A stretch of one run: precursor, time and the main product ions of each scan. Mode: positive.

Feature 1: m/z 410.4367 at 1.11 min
134.0979:8 162.0651:37 163.0699:2 190.0748:71 191.0764:9 283.1411:100 284.1436:27 288.0472:2 288.3047:2 289.0961:21 289.9623:2 392.0803:3

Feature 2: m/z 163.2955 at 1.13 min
101.1160:24 111.0843:32 111.8970:28 113.0532:20 117.1155:100 135.1154:20 142.9846:37 143.8317:14 145.0456:16 149.9281:17

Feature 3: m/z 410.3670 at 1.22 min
134.1186:9 162.0594:30 163.1051:3 190.0564:62 191.0812:8 283.1537:100 284.1656:18 287.2015:2 289.0521:21 289.9733:2 312.1826:4 380.1022:2

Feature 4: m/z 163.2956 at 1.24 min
101.0851:35 116.9041:100 117.1199:37 121.0203:7 131.1628:11 135.0527:5 142.9382:60 143.9350:95 144.9875:45 145.0789:12

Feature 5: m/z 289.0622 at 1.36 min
100.1352:10 134.1453:47 141.0317:5 141.8975:6 188.0666:5 198.0914:20 202.1362:9 220.9908:5 229.9593:10 230.1689:7 261.1649:100 269.1421:6 270.1582:8 271.0480:12

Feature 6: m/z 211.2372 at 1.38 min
105.0837:9 155.1317:28 158.9756:9 163.0757:48 164.0218:9 165.1065:17 169.0293:14 173.0403:13 181.2093:10 183.0691:11 191.0555:100 191.9502:35 193.0245:36 208.9594:10

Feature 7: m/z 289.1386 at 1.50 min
134.0842:32 159.1049:5 187.0508:5 198.0835:9 202.0996:5 229.0723:4 229.9895:11 230.2009:6 231.0644:6 247.9727:6 261.1605:100 269.1678:13 270.2032:5 271.1151:12

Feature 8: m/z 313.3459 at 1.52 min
125.1472:47 137.1216:67 147.1157:42 172.0792:38 219.2533:43 239.0465:38 251.9117:38 257.1774:100 277.1342:80 293.9674:63 294.1252:75 295.1004:50 296.9980:39 297.1828:52

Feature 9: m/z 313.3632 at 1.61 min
109.1355:100 123.1644:59 130.0113:31 137.0591:85 188.1343:30 230.9914:54 257.2258:93 277.0898:36 285.9246:38 293.3350:47 295.0812:55 295.3395:51 296.0398:62 308.8057:39

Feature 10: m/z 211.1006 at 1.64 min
138.1115:25 147.1811:22 163.1348:73 165.1272:19 166.0840:30 169.1479:28 173.0698:17 173.9286:12 181.1070:24 183.1493:73 190.9810:57 192.0779:100 193.0164:62 194.1847:29

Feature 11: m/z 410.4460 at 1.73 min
134.0871:6 135.0569:3 162.1180:32 163.1391:4 185.0475:7 190.0672:64 191.0373:9 246.9819:8 283.1410:100 284.1600:21 285.1941:2 289.0905:21 379.2553:2

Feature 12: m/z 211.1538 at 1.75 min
113.1099:42 117.0101:34 135.0367:74 150.1724:33 151.1032:100 163.0666:40 166.1782:32 169.1754:51 178.8993:80 181.0764:48 183.0740:40 191.0255:93 191.9278:41 193.0004:94

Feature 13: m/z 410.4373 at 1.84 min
134.1291:8 162.0971:31 163.0729:3 185.0807:3 190.0407:67 191.0470:6 246.9928:3 283.1592:100 284.1424:21 287.9747:2 288.1803:3 289.0587:22 289.9734:2 379.2081:3

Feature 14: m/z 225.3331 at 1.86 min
109.1076:6 133.0511:11 149.0282:4 151.0704:43 163.0165:4 165.0028:10 179.0003:100 189.0840:4 195.0430:4 197.0042:11 200.9687:12 205.1455:7 207.0777:19 210.0258:3

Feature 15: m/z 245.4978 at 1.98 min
113.9530:16 120.0907:45 130.0961:25 133.0531:20 144.0888:16 161.1093:21 198.9337:17 203.0183:28 217.0565:100 217.1927:16 220.8032:15 226.0766:17 227.0745:74 229.8654:16

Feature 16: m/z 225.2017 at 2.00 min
103.1392:13 150.9723:16 161.1036:15 162.9519:12 165.0372:21 168.0218:12 179.0848:100 189.0531:21 196.9795:23 200.9041:19 205.0265:24 206.0144:30 207.0143:60 207.8966:14

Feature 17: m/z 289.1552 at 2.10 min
100.0891:14 103.0843:7 134.0826:58 141.0476:13 159.0814:16 198.1236:8 202.1881:12 225.0777:9 230.1328:30 245.9363:6 247.1127:10 253.0764:12 261.1576:100 271.1349:27

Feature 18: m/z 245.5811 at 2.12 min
120.1063:100 121.0475:20 144.0169:23 197.9975:15 203.9414:12 211.0003:10 211.8744:17 217.0817:64 218.0374:24 227.1128:39 228.2501:15 228.9709:10 229.1897:15 242.8971:15

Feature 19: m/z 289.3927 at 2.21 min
119.0670:4 134.1698:29 142.0274:3 184.8362:4 190.0225:4 198.1291:8 204.9593:3 226.0949:9 227.0534:4 229.7581:5 230.1751:14 261.1558:100 262.1060:9 271.1126:10

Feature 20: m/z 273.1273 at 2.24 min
143.0710:7 144.0658:100 145.0411:6 161.0609:2 215.1473:4 216.9512:3 227.9003:3 243.9552:4 247.8338:2 253.0507:3 253.9591:3 255.0984:28 256.1138:23 257.1149:4

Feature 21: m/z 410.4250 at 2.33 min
134.0924:10 162.0873:33 163.1090:8 190.0499:66 191.0356:6 283.1302:100 284.1161:23 285.1956:2 288.9808:22 289.1562:4 290.0593:3 379.2173:3

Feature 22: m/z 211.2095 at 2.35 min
119.0532:21 123.0157:40 131.1464:25 133.0602:36 151.0824:38 153.0211:18 162.8969:100 165.0577:88 176.0647:38 181.0802:53 183.0345:97 190.9127:79 192.0199:60 193.0329:63

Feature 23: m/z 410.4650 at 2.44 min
134.1225:7 162.0822:28 163.1091:4 190.0486:79 191.0592:9 283.1554:100 284.1712:23 289.0553:25 290.0923:2 379.1842:2 393.9247:2

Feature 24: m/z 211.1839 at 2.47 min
123.0129:19 146.9750:50 151.0168:20 155.1675:62 165.0303:47 166.9906:39 167.2172:26 177.1156:10 181.0346:53 182.0391:19 183.1861:38 191.0492:34 191.9332:60 193.0549:100

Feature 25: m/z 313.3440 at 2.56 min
137.1484:30 176.9524:39 191.0213:63 204.0530:28 209.0450:100 221.0849:35 227.2249:50 253.9273:35 255.1175:43 257.1780:35 284.0876:39 294.1359:80 295.0485:55 296.0283:56

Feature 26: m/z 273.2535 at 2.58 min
142.9940:7 144.0868:100 145.0747:9 166.0544:3 186.9918:4 197.0766:2 228.0512:6 229.0874:2 231.0236:7 245.1847:3 253.0901:6 253.8919:3 255.1377:18 256.0782:36

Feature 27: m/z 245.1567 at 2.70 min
120.1029:76 130.0717:23 144.0798:69 149.1110:24 173.0970:19 186.8007:26 200.9875:44 215.0788:36 217.1084:100 221.9153:21 225.0376:67 226.1229:44 227.0053:67 227.9980:32

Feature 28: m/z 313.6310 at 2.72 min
109.1508:97 221.0771:49 238.0231:54 248.9700:42 264.0218:58 267.1034:40 276.3342:51 282.7499:42 285.9800:100 293.1259:52 294.8978:52 295.1290:43 295.9917:61 297.1494:62

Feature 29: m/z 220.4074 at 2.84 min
113.0842:13 121.1464:16 135.0759:8 149.1153:9 159.0836:8 161.0900:94 162.1428:15 171.8970:9 183.0739:23 188.9283:16 195.9908:7 201.0876:15 202.0795:100 202.8648:13

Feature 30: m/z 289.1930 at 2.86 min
100.1379:15 134.0770:61 159.0751:17 197.9242:13 202.1362:21 225.0165:11 230.0923:31 242.8717:12 253.1183:15 261.1547:100 262.0178:11 269.1107:19 271.2130:26 272.0433:13

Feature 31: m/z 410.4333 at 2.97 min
134.0961:10 162.1002:31 163.0558:4 190.0501:72 191.0357:10 283.1533:100 284.1638:22 285.1216:2 289.0614:25 379.1790:3

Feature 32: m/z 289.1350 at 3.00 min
100.1117:14 134.0499:23 159.0570:5 177.0496:8 198.2303:6 202.1712:11 205.1521:4 230.1534:22 261.1565:100 269.1422:17 269.9000:6 270.8508:11 271.1904:9 272.1544:4

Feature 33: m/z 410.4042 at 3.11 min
134.1523:8 162.1051:32 163.0730:2 190.0576:68 191.0270:7 283.1498:100 284.1515:22 288.0793:3 289.0283:21 289.9791:4 382.0383:7 383.0058:4

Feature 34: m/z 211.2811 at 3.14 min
121.0807:7 125.1036:12 151.0090:18 153.1625:12 165.0135:25 166.1485:15 166.9930:12 181.0997:100 181.9938:17 183.1553:11 191.9536:37 192.8423:7 193.1058:33 193.9816:14

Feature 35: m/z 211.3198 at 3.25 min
151.0482:6 154.9848:3 165.0741:4 167.0322:3 175.1084:3 181.0373:3 182.1366:3 183.1297:2 191.0274:100 191.9852:27 193.0611:3

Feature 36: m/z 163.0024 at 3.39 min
107.0828:5 114.9726:20 116.9951:100 120.0843:22 142.9116:23 143.9713:19 160.9592:14

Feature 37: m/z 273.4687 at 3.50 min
143.0851:10 144.0543:100 145.1096:16 176.0843:4 199.8961:4 213.0034:9 215.9053:4 227.0886:5 242.0219:4 254.1546:4 255.1056:53 255.8366:4 256.0883:25 257.1805:7

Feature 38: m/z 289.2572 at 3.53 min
134.1212:39 141.1249:7 142.0553:6 195.0272:7 198.0440:6 202.2287:10 215.9639:7 229.1201:8 230.1783:18 233.0893:7 243.0283:7 261.1840:100 270.9785:26 271.9933:7

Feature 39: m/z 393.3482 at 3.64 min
204.0753:3 216.0547:35 217.0479:3 300.0823:100 301.0481:15 333.0953:9 343.0614:8 361.0749:29 362.1046:5 364.0642:3 374.0472:3 375.0829:54 376.0690:7 377.1009:3

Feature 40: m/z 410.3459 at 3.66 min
134.1280:9 162.0895:28 163.1113:4 190.0442:62 191.0928:5 278.1334:2 283.1470:100 284.1153:20 289.0475:23 373.0266:3 374.0108:3 383.9976:2 391.1018:4 392.0881:3

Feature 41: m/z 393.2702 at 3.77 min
149.0130:22 216.0742:33 268.1745:16 300.0469:100 301.0590:21 347.0303:12 351.1833:38 361.0204:33 362.0491:13 370.0590:14 374.1058:19 375.0969:61 376.1140:18 391.7538:10

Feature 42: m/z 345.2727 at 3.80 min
169.0470:11 196.0741:36 197.1382:31 198.0794:7 300.0590:5 309.0497:14 312.0406:6 313.0698:100 314.1107:15 316.0395:4 324.7588:8 326.0888:11 327.0847:29 328.1095:16

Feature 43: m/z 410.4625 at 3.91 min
134.1133:7 162.1095:36 163.0932:4 190.0712:83 191.0886:10 280.1348:2 283.1582:100 284.1340:20 289.0731:19 311.1489:3 391.1298:4 391.9299:2 393.0214:3

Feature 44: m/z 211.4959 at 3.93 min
117.0536:15 121.0529:27 123.1467:15 133.0858:25 137.1157:17 151.0653:16 167.0844:19 183.0905:29 184.1469:17 191.0095:53 192.2370:45 193.0663:100 194.0466:17 209.9356:44

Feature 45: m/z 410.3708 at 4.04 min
134.1061:12 162.0726:33 163.0296:3 190.0556:66 191.0193:6 203.0008:4 283.1434:100 284.1451:20 289.0945:16 290.1354:5 391.1149:3 392.0511:6 392.9923:3 394.1631:3

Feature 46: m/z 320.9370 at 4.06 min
153.0508:9 171.0246:27 219.0710:15 233.0154:10 257.1700:25 273.1507:28 274.0479:7 275.1201:17 283.0669:8 285.0458:19 301.0818:34 302.1192:12 303.1176:100 304.1016:11

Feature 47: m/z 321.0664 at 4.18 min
219.1156:27 233.1119:5 239.1308:5 243.0855:9 257.1189:13 267.0792:5 273.1211:14 274.1584:4 275.1016:11 285.1110:21 301.0978:18 302.1050:7 303.1251:100 304.1345:6

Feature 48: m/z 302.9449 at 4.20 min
169.1212:24 173.0690:33 175.1001:16 197.0610:23 213.0992:19 215.0863:47 239.0742:28 241.0960:20 255.0735:54 257.0705:67 259.0623:32 283.0999:100 284.0353:33 285.0586:94

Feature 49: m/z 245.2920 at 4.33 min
120.0841:100 163.0441:17 169.1143:9 172.9906:12 187.0580:9 197.1330:10 197.8594:14 199.0816:23 200.1552:14 214.9218:12 215.1263:11 217.1224:96 225.0563:47 227.0885:10

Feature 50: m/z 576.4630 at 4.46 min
183.1562:23 211.1201:43 223.1158:11 251.0840:57 252.1275:8 326.1684:88 327.1379:12 378.1438:6 392.1511:7 413.9990:7 439.2605:14 461.2195:100 462.2139:23 558.2380:7

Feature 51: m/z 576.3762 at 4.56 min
178.1160:5 183.1742:11 211.1562:41 212.0246:6 251.1344:59 252.1353:7 326.1476:80 327.1801:9 433.2972:6 439.2801:9 461.2235:100 462.2264:19 558.2251:10 560.1075:5

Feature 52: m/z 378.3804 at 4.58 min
251.1283:18 263.0719:17 265.1005:13 291.0553:72 293.0488:100 317.0837:14 319.1271:21 333.1205:45 334.0961:69 335.0836:49 350.0910:37 359.1006:32 360.1419:17 361.0993:30

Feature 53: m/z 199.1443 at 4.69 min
100.0675:55 112.9282:42 136.9282:30 158.9514:86 164.9905:37 169.1021:96 174.9467:44 179.0647:100 180.1468:20

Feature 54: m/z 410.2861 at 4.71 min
134.1200:7 162.0732:31 163.0919:4 190.0495:67 283.1122:100 284.1459:16 288.8740:10 289.1097:12 373.2561:3 379.1177:3 390.9854:5 391.1992:4 392.0832:6 393.0797:7

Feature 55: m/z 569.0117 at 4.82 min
213.0397:10 228.1247:7 230.0892:100 231.0871:15 329.1147:26 330.0689:4 431.7717:4 454.1936:4 494.7530:4 502.7012:8 503.2646:4 549.2666:6 550.1774:7 552.2157:5

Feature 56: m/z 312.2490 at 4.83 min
117.1512:20 145.0606:100 176.0331:13 176.9916:86 182.9034:12 188.0191:28 192.0196:15 195.0784:29 218.0318:20 247.0946:14 275.1122:21 292.0728:19 293.0936:67 295.0853:19

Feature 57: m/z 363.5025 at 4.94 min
143.1367:8 146.1030:8 177.0065:14 251.0060:25 301.1432:69 302.1591:13 303.1745:17 318.2044:8 319.1164:49 341.2635:8 343.6885:8 345.0854:100 345.2679:15 346.1519:21

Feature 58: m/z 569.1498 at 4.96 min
213.0447:32 230.0784:100 231.1065:51 329.1146:32 507.0295:34 513.1095:29 523.1930:39 533.1096:42 538.9891:32 549.2375:65 550.2134:81 550.8961:32 551.1751:39 552.1879:76

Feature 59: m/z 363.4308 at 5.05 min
167.0220:3 189.0444:4 219.0716:3 247.2094:4 251.0781:29 276.1011:8 276.9987:3 283.1092:9 301.1477:47 302.0363:11 319.1473:29 320.0745:4 345.0902:100 346.1244:19

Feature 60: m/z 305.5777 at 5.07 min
123.0897:4 135.0416:3 167.0378:11 217.0815:4 241.0583:7 243.0780:4 259.1515:100 260.1752:20 261.1061:25 274.9546:60 275.9387:9 276.9507:5 287.0881:34 288.1367:7

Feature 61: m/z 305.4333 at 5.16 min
161.0677:7 167.0477:12 181.0671:7 216.1835:5 217.0100:6 241.0737:15 258.1216:21 259.1326:100 260.1671:9 261.1201:26 274.9444:88 276.0653:6 286.0574:7 287.1171:43

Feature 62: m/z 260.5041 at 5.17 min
121.0851:100 123.1170:66 131.0269:24 145.1861:25 155.0808:18 167.0424:30 173.0610:57 189.1288:18 199.1396:38 201.0866:39 215.0154:22 241.1219:77 242.1136:21 243.1125:34

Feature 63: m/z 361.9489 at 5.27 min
273.1393:5 274.1224:5 275.0860:4 276.9894:3 299.1423:23 300.1795:4 301.1523:4 317.0706:100 318.0801:10 319.1469:11 326.0620:3 326.2177:3 343.1048:18 345.1184:6

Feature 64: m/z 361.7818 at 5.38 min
205.0725:6 231.0531:8 275.1027:6 278.1154:7 301.1364:14 317.0575:45 317.1901:6 318.0789:9 319.1270:82 325.2209:14 343.0748:15 344.1014:7 345.0907:100 351.0530:7

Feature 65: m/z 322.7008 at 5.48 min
123.1038:6 135.1211:6 165.0829:96 175.1655:7 211.0430:57 259.1646:71 261.1691:14 275.1247:22 277.1054:27 279.1429:15 287.1378:19 303.1303:26 305.1080:100 306.1292:10

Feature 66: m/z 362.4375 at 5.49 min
247.0439:4 275.0290:6 277.1393:7 299.0681:8 301.0689:12 303.0719:23 317.0893:19 317.2524:5 318.1354:8 319.1274:100 331.0552:5 343.0829:23 345.1479:39 351.1468:5

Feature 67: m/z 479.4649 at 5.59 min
251.0421:20 291.0801:5 319.1394:5 327.1642:3 343.1189:3 344.1161:3 345.1215:56 346.1526:10 347.1208:3 361.1286:100 362.1040:20 363.1358:24 435.1463:2 461.1244:2

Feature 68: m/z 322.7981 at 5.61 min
165.0963:48 167.1380:8 181.0550:8 211.0286:43 257.1374:10 259.1397:30 261.1189:19 275.1270:100 276.1457:14 277.1154:27 279.1825:15 287.1442:17 303.1169:45 305.1115:50

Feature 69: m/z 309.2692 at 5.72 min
145.1477:28 147.0912:29 159.1147:30 161.1236:100 173.0680:29 175.1573:22 185.1252:37 187.0692:25 221.0800:26 227.1315:39 229.1580:49 245.1843:29 273.1331:63 291.1516:64

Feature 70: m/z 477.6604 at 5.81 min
343.1090:100 344.1240:24 345.1452:8 361.1158:35 415.1584:3

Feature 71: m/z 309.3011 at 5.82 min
147.1794:21 159.1661:21 161.1595:100 175.1508:19 185.1227:18 187.1198:19 203.1066:25 221.1355:22 227.1620:24 229.1569:58 245.1715:34 263.1362:28 273.1421:55 291.1543:50

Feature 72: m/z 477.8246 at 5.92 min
317.1418:2 343.1474:70 344.1757:15 345.1327:61 346.1390:4 359.1727:7 361.1197:100 362.1762:7 407.2546:2 417.1958:3 423.1786:2 435.1458:3 441.2282:2 459.2258:3

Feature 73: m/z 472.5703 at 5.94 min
303.1206:67 304.0926:14 319.0842:17 321.1227:38 333.0461:14 337.1011:26 404.0307:22 421.1230:22 436.1732:19 437.0969:78 439.1653:43 453.1796:16 454.2657:16 455.1370:100

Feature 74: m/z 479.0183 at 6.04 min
263.0549:4 303.0908:4 343.1281:32 344.1561:7 345.1287:50 346.1558:13 359.1011:11 360.1476:3 361.1104:100 362.1282:22 363.1145:4 407.1338:5 459.2011:3 462.1716:3

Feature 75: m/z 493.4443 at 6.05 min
315.1406:6 331.1589:11 333.1478:15 359.1289:16 375.1179:100 376.1396:26 377.1431:29 450.1501:6 457.1877:7 473.2614:7 474.2579:7 475.1771:45 476.1280:15 477.1442:16

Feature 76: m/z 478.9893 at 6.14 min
343.1216:31 344.1081:8 345.1261:29 346.1689:8 347.1386:25 359.1172:28 360.1158:7 361.1158:100 362.0943:17 363.1823:7 407.0688:8 433.1476:6 459.2266:5 460.1531:4

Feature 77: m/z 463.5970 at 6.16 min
251.1124:3 285.1865:2 301.1511:14 302.1476:2 327.1508:3 329.1580:7 343.1270:3 345.1448:100 346.1374:24 347.1111:16 401.1824:7 419.2466:5 445.1201:4 447.1709:5

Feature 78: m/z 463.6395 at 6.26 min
285.2024:2 291.0963:3 301.1220:15 303.1227:2 327.1595:3 345.1312:55 346.1714:16 347.1494:100 363.1570:2 401.2224:5 403.2143:4 419.2587:3 445.1748:5

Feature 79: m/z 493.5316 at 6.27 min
361.1585:20 375.1340:100 376.1180:21 377.1512:16 394.0669:11 412.0819:12 415.1920:12 430.1189:10 450.0770:16 456.1022:10 474.1118:20 475.0688:33 476.0776:23 477.1125:22

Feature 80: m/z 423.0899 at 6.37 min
165.1107:14 181.0691:6 211.0675:18 259.1595:50 260.1475:6 261.0981:6 287.1183:78 288.1183:7 303.0891:17 304.2155:6 305.1244:100 306.1306:12 403.1269:7 405.2056:10

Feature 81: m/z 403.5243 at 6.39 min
135.0435:5 167.0462:24 215.0828:14 257.1215:100 258.0815:14 261.0700:11 267.0975:9 287.1021:14 301.0493:7 303.1158:12 360.2152:56 361.1150:12 375.1322:16 386.1559:10

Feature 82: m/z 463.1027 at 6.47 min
251.0713:19 252.0558:3 299.1241:10 327.1076:4 329.1478:2 343.0942:22 344.1378:5 345.1324:100 346.1358:16 347.1292:22 401.1479:3

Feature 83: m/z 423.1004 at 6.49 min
181.0925:11 211.0137:16 259.1391:38 287.1104:62 303.1393:44 305.1374:100 361.1835:13 377.1702:36 379.1424:27 387.1644:13 388.1785:13 403.2038:50 405.2090:65 406.2344:13

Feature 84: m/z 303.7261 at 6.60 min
123.1266:11 124.0652:2 167.0383:5 189.1022:4 257.1143:100 258.0875:20 259.1256:21 260.1247:2

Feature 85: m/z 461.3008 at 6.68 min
343.1227:100 344.1210:21 345.1260:14 417.1690:3

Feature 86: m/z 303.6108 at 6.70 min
121.0974:3 123.1056:13 135.1129:3 167.0950:5 189.1156:2 257.1315:100 258.1081:17 259.0840:12

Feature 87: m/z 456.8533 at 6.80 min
259.1713:13 303.1788:100 304.1700:25 305.1099:85 321.1420:8 323.1362:20 420.0807:10 421.0967:83 421.8206:9 422.0692:20 423.1206:75 438.1945:11 438.8105:14 439.1125:36

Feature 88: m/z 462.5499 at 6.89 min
327.1398:19 328.1383:4 343.1150:80 344.1359:18 345.1267:100 346.1464:14 417.1884:14 418.1399:3 419.2181:2

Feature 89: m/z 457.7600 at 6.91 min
303.1500:49 304.1515:13 305.1605:19 321.1305:20 322.1875:5 323.1436:100 324.1546:12 420.1333:6 421.1240:55 422.0895:15 423.0804:19 439.0898:28 440.1389:13 441.0995:8

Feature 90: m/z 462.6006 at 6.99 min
303.0824:5 327.1586:4 343.1540:28 344.1454:4 345.0929:100 346.1046:15 417.1530:6 419.1554:4

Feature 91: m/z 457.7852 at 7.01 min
281.1362:11 303.1231:5 305.1132:4 321.1459:6 323.1401:64 324.1523:15 325.1085:4 415.1798:100 421.0801:8 423.1585:4 438.2677:2 439.1615:17 440.0193:4 441.0753:4

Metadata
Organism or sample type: Fungi
MS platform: amaZon X
Preparation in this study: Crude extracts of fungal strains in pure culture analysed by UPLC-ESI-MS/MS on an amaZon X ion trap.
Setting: root endosphere isolate
Material: crude extract of pure fungal culture
Method: UPLC-ESI-MS/MS, amaZon X
Title: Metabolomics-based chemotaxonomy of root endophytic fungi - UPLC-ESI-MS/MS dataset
